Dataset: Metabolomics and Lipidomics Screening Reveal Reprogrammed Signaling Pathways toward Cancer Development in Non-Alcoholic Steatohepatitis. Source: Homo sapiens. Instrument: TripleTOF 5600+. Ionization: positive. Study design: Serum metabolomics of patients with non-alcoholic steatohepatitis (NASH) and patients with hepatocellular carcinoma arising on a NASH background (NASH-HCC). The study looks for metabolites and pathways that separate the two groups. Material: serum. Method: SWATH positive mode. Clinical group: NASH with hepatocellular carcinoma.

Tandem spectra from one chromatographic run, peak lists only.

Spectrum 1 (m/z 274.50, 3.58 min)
strong (>30%): 149.0223
medium (5-30%): 132.0996 137.0445 150.0251 150.0750 159.0288 226.0442
weak (<5%): 121.0268 161.0948 176.0661 205.0865 227.0441 229.2147 242.0184

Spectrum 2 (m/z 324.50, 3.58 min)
strong (>30%): 136.0752 137.0451 159.0260 164.9209 165.0518 176.0632 182.0806 197.9279 203.0498 204.0644 226.0437 242.0217
medium (5-30%): 175.0010 180.8941

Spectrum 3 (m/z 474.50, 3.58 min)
strong (>30%): 147.0635 221.0832 226.0452 242.0230 341.0194 342.0192 369.1224 429.0907 430.0942 445.1243 446.1236
medium (5-30%): 281.0540 295.1099 343.0172

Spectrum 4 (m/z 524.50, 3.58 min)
strong (>30%): 281.0508 282.0499 415.0339 503.1059
medium (5-30%): 147.0657 221.0851 226.0435 242.0196 283.0463 415.8902 416.0414 504.0972 505.1039 519.1384

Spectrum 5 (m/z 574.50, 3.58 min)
strong (>30%): 112.8937 180.8910 226.0446 242.0193 539.3802 551.2230 558.1003
medium (5-30%): 221.0853 263.2344 355.0680 375.9463 534.2007 567.4943 567.8779

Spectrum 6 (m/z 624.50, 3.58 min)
strong (>30%): 355.0685 610.1821 611.1783 612.1796 613.1918
medium (5-30%): 221.0849 226.0452 242.0240 266.9995 281.0539 356.0703 357.0610 607.5484 610.5119

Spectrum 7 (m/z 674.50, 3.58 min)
strong (>30%): 220.0394 242.0216 281.0618 341.0213 403.0099 429.0909 430.0971 643.8698 656.6683 657.5733 664.5411 664.6735 667.6886 672.5812

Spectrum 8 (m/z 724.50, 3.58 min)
strong (>30%): 112.8953 226.0417 242.0189 257.9916 439.3314 702.1743 703.3165 705.5208 710.5923 712.5557 712.6236 713.7474 715.7183 716.4337

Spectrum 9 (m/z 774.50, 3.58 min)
strong (>30%): 481.3795 607.5449 751.6312 758.2330 759.2136 759.7128 760.2164 762.2333 766.6454 767.6752 768.6722 770.6155
medium (5-30%): 467.3754 579.5325

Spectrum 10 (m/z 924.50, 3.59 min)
strong (>30%): 902.7571 906.8181 907.2719 922.0195
medium (5-30%): 242.0189 257.9910 603.5416 619.5079 831.8856 876.7501 881.6912 899.7894 905.8402 913.2339

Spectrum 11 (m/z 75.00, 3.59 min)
strong (>30%): 59.0496 60.0428
medium (5-30%): 53.0013 54.0028 55.0518 56.0488 60.0830 61.0351 65.0354 69.0431 73.0636
weak (<5%): 53.0379 57.0553 69.0690

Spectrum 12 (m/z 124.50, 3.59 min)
strong (>30%): 58.0641 69.0688 86.0950 91.0538 118.0859 119.0348
medium (5-30%): 56.0492 57.0567 59.0478 59.0703 65.0375 70.0650 77.0373 84.0438

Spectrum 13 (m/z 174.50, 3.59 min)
strong (>30%): 91.0546 119.0494 123.0447 136.0763 165.0551
medium (5-30%): 77.0384 95.0498 107.0492 120.0533 137.0797 147.0446 162.1122 166.0554 169.0355

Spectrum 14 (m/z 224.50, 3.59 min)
strong (>30%): 149.0230 204.0620 205.1574 220.1785
medium (5-30%): 70.0635 129.0670 142.0828 145.0982 159.0650 165.0552 176.0637 203.0518 206.1581 219.1715

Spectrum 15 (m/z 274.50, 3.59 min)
strong (>30%): 149.0231
medium (5-30%): 137.0459 150.0265 150.0769 205.0874 226.0461
weak (<5%): 57.0705 121.0277 132.1030 159.0284 175.1169 176.0666 242.0208 258.1133

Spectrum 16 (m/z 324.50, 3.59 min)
strong (>30%): 136.0764 137.0475 159.0301 176.0649 182.0828 203.0547 204.0631 226.0451 242.0210
medium (5-30%): 164.9207 165.0543 175.0042 192.0413 307.2594

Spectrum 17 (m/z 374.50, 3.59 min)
strong (>30%): 73.0471 149.0235 226.0456 267.0004 268.0018 355.0710 356.0692 371.1015
medium (5-30%): 182.0785 242.0203 250.9689 268.9968 281.0526 357.0717

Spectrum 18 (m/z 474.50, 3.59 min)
strong (>30%): 221.0816 226.0423 341.0166 342.0170 369.1213 429.0862 445.1176 446.1179 447.1161
medium (5-30%): 147.0647 295.1049 430.0882 431.0854 462.1476

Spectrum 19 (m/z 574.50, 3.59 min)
strong (>30%): 221.0874 226.0443 242.0188 257.9987 355.0676 383.9521 457.9081 534.2039 552.2137 558.3511 563.5555
medium (5-30%): 338.9084 535.1636 552.5057

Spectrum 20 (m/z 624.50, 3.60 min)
strong (>30%): 355.0710 610.1903 611.1810 612.1926
medium (5-30%): 221.0837 242.0204 257.9937 281.0526 356.0746 357.0724 578.1348 605.5380 609.5067 613.1970

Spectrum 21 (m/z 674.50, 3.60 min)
strong (>30%): 112.8945 221.0855 226.0445 242.0197 281.0513 341.0137 342.0143 354.8924 355.0720 356.0681 423.8496 429.0936 430.0885 431.0990

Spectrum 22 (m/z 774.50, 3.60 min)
strong (>30%): 112.8936 242.0167 257.9909 281.0464 355.0592 467.3787 505.0200 510.4481 551.4976 699.6178 758.2145 759.2303 760.2063 761.5949

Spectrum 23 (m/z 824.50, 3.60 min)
strong (>30%): 112.8952 114.8961 226.0386 242.0152 355.0889 503.0251 537.4834 579.5619 592.5256 596.8200 646.6865 675.8937 805.7218 818.4146

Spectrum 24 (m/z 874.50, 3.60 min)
strong (>30%): 112.8967 242.0170 754.4020 850.8077 852.8206 857.8117
medium (5-30%): 257.9906 551.5061 579.5532 604.5696 810.6760 859.7692 869.6361 870.6859

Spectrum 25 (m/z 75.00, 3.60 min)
strong (>30%): 59.0543 60.0443 61.0388
medium (5-30%): 53.0028 53.0404 55.0541 56.0492 57.0573 65.0385 67.0524 69.0437 70.0645 71.0512
weak (<5%): 51.0228

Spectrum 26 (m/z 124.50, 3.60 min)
strong (>30%): 58.0638 69.0690 86.0950 91.0533 118.0856 119.0348
medium (5-30%): 59.0482 70.0651 73.0640 77.0394 79.0530 84.0432 87.0994 94.0382

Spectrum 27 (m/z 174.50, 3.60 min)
strong (>30%): 91.0546 119.0486 123.0429 136.0750 165.0531
medium (5-30%): 77.0390 95.0490 107.0495 137.0781 147.0434 149.0229 162.1114 166.0571 169.0332

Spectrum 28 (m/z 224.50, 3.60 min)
strong (>30%): 142.0849 149.0233 203.0511 204.0629 205.1585 219.1726 220.1812
medium (5-30%): 70.0640 111.1167 129.0681 159.0655 169.0349 203.1438 207.0333

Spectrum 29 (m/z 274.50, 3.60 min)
strong (>30%): 149.0237
medium (5-30%): 121.0290 132.1008 137.0449 150.0267 150.0791 205.0846 226.0453
weak (<5%): 57.0701 86.0969 141.0674 159.0283 235.2088 258.1106

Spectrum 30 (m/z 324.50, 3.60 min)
strong (>30%): 136.0769 137.0479 159.0285 165.0570 176.0676 182.0814 197.9247 203.0536 204.0632 226.0461 242.0188
medium (5-30%): 164.9209 175.0000 199.1719

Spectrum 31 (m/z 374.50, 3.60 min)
strong (>30%): 226.0463 266.9999 355.0719 356.0717 357.0681 371.1006
medium (5-30%): 73.0471 149.0229 182.0804 204.0620 242.0210 268.0002 268.9962 372.1036

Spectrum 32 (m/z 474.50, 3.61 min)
strong (>30%): 226.0432 341.0150 342.0162 429.0830 430.0914 445.1189 446.1208 447.1224
medium (5-30%): 147.0631 207.0312 221.0824 281.0511 343.0144 369.1221

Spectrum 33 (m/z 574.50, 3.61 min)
strong (>30%): 112.8980 221.0848 222.0835 226.0474 242.0219 257.9929 523.4614 534.2045 543.5212 551.2346 551.7966 552.5155 561.8370 561.8638

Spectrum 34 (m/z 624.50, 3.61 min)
strong (>30%): 355.0710 610.1863 611.1904 612.1801
medium (5-30%): 221.0851 226.0444 242.0242 266.9994 281.0558 295.1066 356.0734 357.0685 400.9856 613.1794

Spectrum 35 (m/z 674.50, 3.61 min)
strong (>30%): 242.0155 341.0179 342.0122 429.0945 430.0878 655.0921
medium (5-30%): 226.0413 257.9912 267.0040 431.0835 432.0934 654.4850 660.5469 671.5170

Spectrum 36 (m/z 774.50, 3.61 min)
strong (>30%): 226.0394 753.8125 758.2222 759.2280 760.2315 766.6106
medium (5-30%): 114.8905 242.0213 355.0676 459.8926 503.1024 715.7569 752.8745 764.6769

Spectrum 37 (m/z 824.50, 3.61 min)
strong (>30%): 112.8946 220.0416 226.0481 242.0215 257.9929 529.8884 549.4905 551.4801 563.4950 722.6172 792.7345 807.7570 816.7549 818.0349

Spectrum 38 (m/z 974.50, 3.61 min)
strong (>30%): 781.7825 914.8528 940.7569 955.3278 962.8064 965.9860
medium (5-30%): 112.8961 790.3268 862.0026 881.5959 951.5060 956.9435 958.5037 962.5698

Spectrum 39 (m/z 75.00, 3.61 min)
strong (>30%): 59.0507 60.0447
medium (5-30%): 53.0012 55.0556 56.0497 57.0567 61.0378 65.0375 69.0438 69.0699 70.0656
weak (<5%): 51.0243 53.0376 58.0287

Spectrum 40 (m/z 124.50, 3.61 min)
strong (>30%): 69.0687 86.0947 91.0519 118.0841 119.0365
medium (5-30%): 56.0479 58.0638 59.0472 65.0365 70.0632 73.0639 77.0354 84.0433 121.0269

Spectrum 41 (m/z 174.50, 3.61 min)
strong (>30%): 91.0545 119.0487 123.0425 136.0742 147.0432 165.0526
medium (5-30%): 77.0398 95.0494 107.0496 120.0517 137.0769 162.1107 166.0565 169.0352

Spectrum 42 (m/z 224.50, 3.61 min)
strong (>30%): 149.0230 204.0604 205.1583
medium (5-30%): 70.0646 128.0603 129.0693 142.0856 145.0999 153.1257 203.0521 203.1404 206.1645 219.1738 220.1806

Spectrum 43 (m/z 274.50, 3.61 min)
strong (>30%): 149.0238
medium (5-30%): 57.0702 86.0968 121.0296 123.0518 137.0455 150.0258 150.0764 226.0451
weak (<5%): 132.0994 159.0300 161.0975 189.1244 205.0869

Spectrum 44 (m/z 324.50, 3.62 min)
strong (>30%): 137.0440 159.0282 176.0649 182.0807 197.9256 199.1643 203.0524 204.0612 226.0439 242.0171 301.1438
medium (5-30%): 136.0753 164.9204 165.0553

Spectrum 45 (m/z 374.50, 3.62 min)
strong (>30%): 226.0451 266.9989 355.0714 356.0735 371.1030
medium (5-30%): 73.0448 149.0247 182.0803 203.0525 204.0617 268.0002 268.9942 357.0670 372.1034

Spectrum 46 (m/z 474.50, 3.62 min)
strong (>30%): 226.0445 341.0182 342.0239 369.1207 429.0886 430.0929 445.1199 446.1204 447.1203
medium (5-30%): 147.0647 207.0331 221.0831 343.0171 462.1472

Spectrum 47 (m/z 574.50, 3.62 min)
strong (>30%): 221.0820 226.0450 242.0163 282.0507 377.9836 551.5235 562.0040
medium (5-30%): 212.8450 257.9927 295.1083 313.2817 322.8268 355.0674 369.1235

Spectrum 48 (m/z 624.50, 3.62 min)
strong (>30%): 355.0701 610.1811 611.1826 612.1809
medium (5-30%): 221.0815 242.0203 356.0699 357.0718 415.0365 579.5291 603.5280 605.5745 613.1774 614.1835

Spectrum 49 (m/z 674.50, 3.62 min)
strong (>30%): 207.0322 221.0824 242.0198 257.9932 266.9996 341.0146 342.0176 355.0682 357.0618 429.0858 430.0884
medium (5-30%): 226.0424 281.0581 455.0594

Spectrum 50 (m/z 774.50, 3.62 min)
strong (>30%): 226.0496 242.0210 503.1103 523.4775 758.2194 759.2141 761.2169 763.8448
medium (5-30%): 519.0055 557.8170 577.5472 760.2484 760.5771 763.7039

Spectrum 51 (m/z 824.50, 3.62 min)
strong (>30%): 112.8959 257.9968 520.9925 636.6732 676.9143 764.8873 798.7414 802.8496 809.6786 809.7504 814.5441 814.8344 815.7376 819.6548

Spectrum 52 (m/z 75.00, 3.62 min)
strong (>30%): 59.0486 60.0437 61.0308
medium (5-30%): 51.0215 53.0012 55.0190 55.0543 56.0494 65.0384 67.0517 69.0432 69.0681 70.0653 73.0635

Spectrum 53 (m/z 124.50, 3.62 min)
strong (>30%): 58.0651 69.0703 86.0966 91.0546 118.0851 119.0365
medium (5-30%): 56.0489 57.0578 59.0494 59.0724 65.0381 73.0646 77.0382 84.0447

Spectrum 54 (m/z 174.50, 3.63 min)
strong (>30%): 91.0524 119.0483 123.0426 136.0743 165.0537
medium (5-30%): 77.0375 95.0478 107.0469 120.0515 137.0769 147.0433 162.1105 166.0559 169.0344

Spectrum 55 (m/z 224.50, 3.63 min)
strong (>30%): 70.0656 149.0242 204.0627 205.1586 219.1724 220.1777
medium (5-30%): 91.0545 129.0704 142.0866 159.0636 165.0569 169.0363 203.0527 206.1643

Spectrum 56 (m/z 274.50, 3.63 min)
strong (>30%): 149.0242
medium (5-30%): 132.1025 137.0470 150.0278 150.0763 205.0881 226.0450
weak (<5%): 86.0966 121.0275 161.0982 176.0649 201.0476 262.0324 270.2799

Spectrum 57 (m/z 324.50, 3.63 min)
strong (>30%): 136.0740 137.0452 159.0277 165.0546 176.0642 182.0795 197.9280 203.0551 204.0634 226.0436 242.0201 301.1371
medium (5-30%): 132.1021 192.0388

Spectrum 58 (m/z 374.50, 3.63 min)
strong (>30%): 226.0446 266.9975 355.0706 356.0732 371.1036
medium (5-30%): 73.0451 149.0228 182.0804 204.0620 242.0196 267.9980 268.9943 357.0680 372.1075

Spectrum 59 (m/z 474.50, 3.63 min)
strong (>30%): 226.0443 341.0197 429.0917 445.1201 446.1225
medium (5-30%): 147.0665 207.0304 221.0831 281.0537 342.0221 343.0162 369.1255 430.0929 447.1208

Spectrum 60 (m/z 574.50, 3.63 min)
strong (>30%): 226.0463 242.0200
medium (5-30%): 112.8954 114.8938 180.8952 192.0451 196.8665 208.0227 221.0897 238.8499 383.9653 441.9133 551.4811 552.5001

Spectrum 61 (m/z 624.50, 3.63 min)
strong (>30%): 355.0681 610.1802 611.1854 612.1823
medium (5-30%): 221.0802 242.0183 281.0470 356.0702 357.0725 505.8318 602.9487 613.1724 614.1839 616.1629

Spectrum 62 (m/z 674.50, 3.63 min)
strong (>30%): 341.0183 429.0893 430.0869 431.0869
medium (5-30%): 221.0852 226.0424 242.0180 342.0132 343.0167 355.0679 357.0701 381.2910 530.9897 660.5755

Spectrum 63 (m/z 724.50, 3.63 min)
strong (>30%): 112.8964 114.8940 226.0448 242.0193 427.9529 467.3665 468.3929 469.0105 496.0021 713.6639 713.8497 716.2098
medium (5-30%): 585.6870 599.7488

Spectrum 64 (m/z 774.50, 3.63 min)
strong (>30%): 112.8958 242.0197 257.9932 281.0554 467.3690 503.1002 509.3795 579.5309 753.6149 754.6342 758.2186 759.2384 760.2161 768.7119

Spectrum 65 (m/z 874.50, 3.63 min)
strong (>30%): 242.0213 257.9968 577.5121 579.5275 715.8622 807.7870 816.8513 841.8338 852.8343 857.8483 861.8196 864.7573 867.8415 868.7944

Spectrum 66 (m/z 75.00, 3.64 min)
strong (>30%): 59.0492 60.0439
medium (5-30%): 53.0011 55.0534 56.0484 57.0564 58.0641 61.0306 65.0369 69.0431
weak (<5%): 53.0383 58.0288 69.0677 70.0635

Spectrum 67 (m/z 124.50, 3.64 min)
strong (>30%): 58.0652 69.0707 86.0969 118.0860
medium (5-30%): 59.0732 65.0389 70.0661 73.0660 77.0379 84.0438 87.1001 91.0547 114.0687 119.0384

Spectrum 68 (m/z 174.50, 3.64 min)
strong (>30%): 91.0555 119.0507 123.0453 136.0768 165.0556
medium (5-30%): 77.0395 95.0505 107.0508 137.0796 147.0449 149.0241 162.1127 166.0603 169.0374

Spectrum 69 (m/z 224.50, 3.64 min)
strong (>30%): 142.0850 149.0236 204.0628 205.1598 219.1739 220.1824
medium (5-30%): 70.0641 129.0697 145.1003 159.0653 165.0547 203.0520 203.1448 205.0668

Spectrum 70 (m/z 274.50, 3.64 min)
strong (>30%): 149.0233
medium (5-30%): 132.1026 137.0453 150.0276 150.0769 205.0841 226.0427
weak (<5%): 121.0291 161.0951 175.1101 176.0656 221.0191 242.0195 258.1093

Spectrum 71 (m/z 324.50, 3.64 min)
strong (>30%): 132.1004 136.0721 137.0454 159.0284 165.0557 176.0624 182.0802 203.0508 204.0602 226.0445 242.0204
medium (5-30%): 164.9182 192.0365 197.9237

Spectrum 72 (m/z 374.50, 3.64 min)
strong (>30%): 266.9998 355.0708 356.0717 357.0728 371.1049
medium (5-30%): 73.0456 149.0235 182.0807 204.0646 226.0466 242.0214 267.9984 268.9977 372.1053

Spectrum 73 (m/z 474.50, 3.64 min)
strong (>30%): 147.0659 221.0858 226.0447 341.0177 342.0196 429.0909 445.1225 446.1253
medium (5-30%): 207.0297 295.1039 369.1246 430.0910 447.1243 462.1519

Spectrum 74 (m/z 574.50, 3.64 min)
strong (>30%): 221.0793 226.0435 242.0151 257.9908 355.0676 383.9497 429.0995 449.8174 551.2249 552.2281
medium (5-30%): 112.8962 371.1042 552.4915 566.1020

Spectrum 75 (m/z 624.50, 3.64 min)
strong (>30%): 355.0703 610.1861 611.1882 612.1830
medium (5-30%): 221.0891 226.0485 242.0145 267.0041 356.0725 357.0653 400.9883 579.5381 613.1887 614.1805

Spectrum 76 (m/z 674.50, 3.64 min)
strong (>30%): 221.0907 242.0168 341.0131 355.0794 356.0644 357.0658 429.0821 432.0204 561.0096 653.8813 656.1287 656.4968
medium (5-30%): 220.0338 509.9114

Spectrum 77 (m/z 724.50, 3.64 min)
strong (>30%): 192.0461 219.0229 242.0190 258.0023 357.9338 439.3806 467.3756 580.9760 693.8015 702.2411 705.2157 705.9209 712.3064 721.2064

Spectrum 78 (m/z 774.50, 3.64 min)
strong (>30%): 242.0172 257.9984 493.3895 577.5054 721.6541 753.6747 758.2265 759.2122 760.2082
medium (5-30%): 417.0759 761.2081 768.7534 769.6702 770.6698

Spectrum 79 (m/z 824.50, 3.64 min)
strong (>30%): 112.8934 220.0385 242.0159 257.9960 355.0654 551.5071 575.4883 645.9960 651.7409 776.9002 807.7257 816.2892 822.7374
medium (5-30%): 226.0512

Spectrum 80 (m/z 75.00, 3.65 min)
strong (>30%): 59.0493 60.0422
medium (5-30%): 51.0224 52.9997 55.0535 56.0492 57.0541 61.0374 65.0380 69.0420 69.0686 70.0633
weak (<5%): 50.0170 53.0387

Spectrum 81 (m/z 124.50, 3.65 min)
strong (>30%): 69.0703 86.0974 118.0874
medium (5-30%): 56.0500 57.0580 58.0659 59.0503 65.0400 70.0675 73.0658 77.0392 84.0450 91.0549 119.0407

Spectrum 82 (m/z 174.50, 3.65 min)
strong (>30%): 91.0549 95.0503 119.0497 123.0451 136.0763 165.0555
medium (5-30%): 77.0396 107.0506 120.0531 137.0794 147.0441 149.0245 162.1136 169.0368

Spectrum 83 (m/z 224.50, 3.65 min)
strong (>30%): 149.0222 203.0526 204.0643 205.1578 219.1777 220.1814
medium (5-30%): 70.0651 91.0537 129.0711 142.0847 145.0994 177.0580 203.1464 206.1642

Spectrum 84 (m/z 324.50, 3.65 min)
strong (>30%): 136.0760 137.0439 159.0265 165.0548 176.0647 182.0797 192.0379 197.9258 203.0521 204.0607 226.0461 242.0189
medium (5-30%): 132.0988 301.1412

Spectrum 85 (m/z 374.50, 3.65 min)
strong (>30%): 267.0003 355.0717 356.0714 371.1039
medium (5-30%): 73.0458 149.0234 182.0812 204.0628 226.0469 242.0199 268.0029 281.0509 357.0667 372.1027

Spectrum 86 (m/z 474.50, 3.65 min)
strong (>30%): 147.0651 207.0312 221.0816 226.0448 341.0193 342.0190 429.0902 445.1180
medium (5-30%): 73.0458 242.0183 281.0486 343.0155 430.0861 431.0956

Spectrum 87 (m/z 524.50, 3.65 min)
strong (>30%): 281.0509
medium (5-30%): 147.0643 221.0817 226.0447 242.0201 282.0525 283.0470 299.0605 326.9621 415.0401 503.1004 504.1085 519.1294 521.1352

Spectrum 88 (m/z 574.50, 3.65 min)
strong (>30%): 132.1007 196.8727 221.0865 226.0462 242.0165 325.9192 370.1213 399.9254 406.0065 441.9149 534.1938 549.4694 551.2117 551.5065

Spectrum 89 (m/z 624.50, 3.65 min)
strong (>30%): 355.0705 610.1823 611.1790 612.1812
medium (5-30%): 221.0856 226.0469 242.0211 266.9990 295.1091 356.0710 357.0733 371.1070 607.5273 613.1848

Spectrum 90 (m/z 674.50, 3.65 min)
strong (>30%): 112.8936 220.0445 242.0162 257.9940 341.0192 342.0284 355.0734 429.0941 499.0004 561.9700 638.5054 660.9668
medium (5-30%): 430.0910 664.4059

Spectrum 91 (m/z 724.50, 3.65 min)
strong (>30%): 669.8992 676.9282 712.5401 712.6532 717.5929 720.6149
medium (5-30%): 204.0618 242.0213 386.8453 443.9035 487.0473 676.8069 708.8619 717.6572
